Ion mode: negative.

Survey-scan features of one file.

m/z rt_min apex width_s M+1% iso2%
156.896 18.58 7.1e0 5 - -
174.881 18.59 1.8e1 7 - -
100.936 18.59 6.1e0 8 - -
519.734 18.59 3.0e0 5 - -
229.021 18.60 7.1e0 5 - -
505.730 18.60 4.1e0 4 - -
174.960 18.60 3.0e0 5 - -
134.989 18.60 1.3e1 5 - -
150.916 18.60 8.1e0 5 - -
147.944 18.60 4.1e0 3 - -
261.804 18.60 2.0e0 4 - -
118.999 18.61 8.1e0 6 - -
101.941 18.62 7.8e0 4 - -
135.899 18.62 2.0e0 5 - -
132.867 18.63 6.1e0 4 - -
183.019 18.65 1.6e1 3 - -
100.962 18.65 3.0e0 4 - -
142.898 18.65 2.0e0 5 - -
145.937 18.66 1.3e1 11 - -
180.905 18.66 8.6e0 5 - -
230.881 18.66 4.1e0 5 - -
160.892 18.67 9.6e0 10 - -
136.913 18.67 7.1e0 3 - -
162.983 18.68 1.3e1 4 - -
113.936 18.68 4.1e0 2 - -
188.936 18.68 3.0e0 2 - -
138.915 18.68 2.0e0 6 - -
186.892 18.69 3.0e0 6 - -
146.940 18.70 3.2e1 7 - -
115.922 18.70 6.1e0 3 - -
101.942 18.71 9.1e0 3 - -
375.802 18.71 5.1e0 3 - -
525.719 18.71 4.1e0 4 - -
527.708 18.71 2.0e0 4 - -
152.900 18.72 1.1e1 4 - -
171.879 18.73 5.2e0 5 - -
615.672 18.73 4.1e0 3 - -
145.931 18.74 1.4e1 6 - -
136.908 18.74 5.1e0 5 - -
100.956 18.74 4.1e0 6 - -
